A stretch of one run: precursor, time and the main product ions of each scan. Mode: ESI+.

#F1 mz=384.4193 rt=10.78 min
strong (>30%): 382.438
medium (5-30%): 111.081 147.112 218.079 342.153
weak (<5%): 240.086

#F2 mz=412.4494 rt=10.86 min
strong (>30%): 356.387
medium (5-30%): 282.313 284.330 300.328 338.379 357.391 410.440
weak (<5%): 258.275 301.322 310.354 324.373 339.377 358.394 410.463

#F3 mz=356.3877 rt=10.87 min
strong (>30%): 354.407
medium (5-30%): 268.302 310.342
weak (<5%): 107.085 212.233 226.248 254.278 255.284 282.322 286.332 300.326 301.327 311.352 338.388

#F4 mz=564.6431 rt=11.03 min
strong (>30%): 564.640
weak (<5%): 97.079 154.128 226.255 244.265 282.274 284.300 284.333 310.310 312.355 521.453 562.366 562.509 562.637

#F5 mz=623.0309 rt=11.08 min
strong (>30%): 475.991 477.989 540.000 623.031
medium (5-30%): 300.323 331.955 351.959 393.967 413.971 415.973 455.977 541.015 558.014 620.707

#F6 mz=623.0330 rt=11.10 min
strong (>30%): 300.324 477.987 540.007 558.019 623.034
medium (5-30%): 331.954 353.956 393.976 413.973 415.971 455.990 475.985 620.646 620.712

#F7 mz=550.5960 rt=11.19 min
strong (>30%): 550.590
medium (5-30%): 123.078 138.090 267.267 268.281 272.293 284.330 296.329 298.309 338.368 354.364 356.391 398.442 548.558

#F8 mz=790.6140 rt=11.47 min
strong (>30%): 722.629 723.634
medium (5-30%): 184.074 420.271 421.273 724.629
weak (<5%): 146.026 159.966 176.034 249.190 380.301 398.285 619.597 787.617

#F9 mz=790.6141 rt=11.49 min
strong (>30%): 420.267 722.621 723.629
medium (5-30%): 724.657
weak (<5%): 124.088 128.068 176.024 281.140 301.233 340.282 402.232 421.279 723.535 724.621

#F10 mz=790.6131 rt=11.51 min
strong (>30%): 420.269 722.627 723.631
medium (5-30%): 184.070 421.266 724.635
weak (<5%): 340.279 372.240 659.544 724.493 724.689 725.629 730.005 734.681

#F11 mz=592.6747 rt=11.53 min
strong (>30%): 592.672
medium (5-30%): 356.392
weak (<5%): 151.123 151.152 193.126 272.293 310.299 340.387 341.393 356.354 357.392 420.016 576.629 590.647

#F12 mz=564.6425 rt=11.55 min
strong (>30%): 564.641
medium (5-30%): 282.281 299.306 310.308
weak (<5%): 111.075 256.302 281.294 283.282 284.334 311.318 312.359 327.336 439.842 562.637

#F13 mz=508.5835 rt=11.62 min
strong (>30%): 508.580
medium (5-30%): 338.377 356.388
weak (<5%): 256.261 283.261 284.330 300.329 339.382 341.399 357.389 381.403 505.345 506.517 506.566

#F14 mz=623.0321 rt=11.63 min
strong (>30%): 455.985 477.990 540.004 558.022 623.029
medium (5-30%): 289.948 300.328 301.330 351.965 393.970 413.968 415.954 475.995 541.012

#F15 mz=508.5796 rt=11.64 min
strong (>30%): 508.580
medium (5-30%): 338.377 356.387
weak (<5%): 146.086 177.018 187.004 256.256 256.307 272.298 300.333 335.211 357.402 438.218 505.339

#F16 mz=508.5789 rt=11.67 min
strong (>30%): 356.386 508.579
medium (5-30%): 338.375
weak (<5%): 140.142 170.182 172.005 197.073 256.306 272.282 284.323 340.388 357.374 408.460 506.335

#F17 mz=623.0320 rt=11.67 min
strong (>30%): 477.984 540.002 558.015 623.030
medium (5-30%): 292.925 300.326 301.325 331.948 333.943 351.959 393.962 413.980 455.990 620.706

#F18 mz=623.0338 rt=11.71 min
strong (>30%): 475.996 477.989 540.003 558.018 623.030
medium (5-30%): 300.325 331.952 351.966 393.969 413.977 415.971 455.989 477.007 620.705

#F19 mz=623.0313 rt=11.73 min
strong (>30%): 477.990 540.006 558.010 623.034
medium (5-30%): 289.941 300.335 331.959 393.964 415.973 455.980 457.981 475.993 541.016 620.713

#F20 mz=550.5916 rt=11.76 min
strong (>30%): 550.588
medium (5-30%): 97.103 170.987 179.098 284.331 340.404 356.386
weak (<5%): 123.120 217.124 273.164 277.131 285.333 296.295 503.305

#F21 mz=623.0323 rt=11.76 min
strong (>30%): 393.975 455.986 477.986 540.006 623.029
medium (5-30%): 125.993 287.959 300.325 301.328 331.951 475.992 478.990 558.008 620.703

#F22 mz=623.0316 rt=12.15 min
strong (>30%): 477.991 540.006 558.016 620.704 623.033
medium (5-30%): 331.951 351.961 393.970 413.977 415.972 455.986 457.983 475.991 541.010

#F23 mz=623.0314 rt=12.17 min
strong (>30%): 477.989 540.005 623.034
medium (5-30%): 331.953 351.962 393.972 413.976 415.971 455.989 475.993 478.987 541.007 558.019 620.709

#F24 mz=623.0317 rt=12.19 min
strong (>30%): 477.990 540.006 558.016 623.032
medium (5-30%): 289.944 331.950 351.961 393.972 413.972 415.974 455.987 475.998 541.011 620.708

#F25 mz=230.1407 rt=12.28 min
strong (>30%): 124.088 148.089 230.140
medium (5-30%): 107.063 149.085 150.085 189.114 213.111
weak (<5%): 124.068 125.075 125.090 140.062 172.089 190.114

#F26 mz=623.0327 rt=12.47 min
strong (>30%): 477.989 540.006 558.017 623.032
medium (5-30%): 289.942 331.955 351.960 393.972 413.976 415.972 455.987 457.981 475.993 541.007

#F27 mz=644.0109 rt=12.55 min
strong (>30%): 644.010
medium (5-30%): 250.934 264.883 266.922 277.945 295.912 312.846 444.726 447.294 508.927 530.233 602.019 622.043 623.035

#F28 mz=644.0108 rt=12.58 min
strong (>30%): 644.012
medium (5-30%): 168.953 250.940 265.944 266.912 287.965 376.823 459.995 460.266 469.409 477.222 602.012 603.045 622.037

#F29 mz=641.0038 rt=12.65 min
strong (>30%): 602.024
medium (5-30%): 250.937 266.905 300.924 319.870 391.304 477.997 505.824 517.997 534.050 540.012 582.025 603.020 622.031

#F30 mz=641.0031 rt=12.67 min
strong (>30%): 602.025 603.027 622.024
medium (5-30%): 261.931 379.916 459.435 517.991 536.355 538.007 540.006 555.706 560.092 602.860 641.011

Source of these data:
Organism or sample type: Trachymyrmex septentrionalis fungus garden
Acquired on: maXis
Sample: method: C18 reversed phase, ESI positive, maXis Q-TOF; extract: dichloromethane:methanol 2:1; material: fungus garden
Dataset: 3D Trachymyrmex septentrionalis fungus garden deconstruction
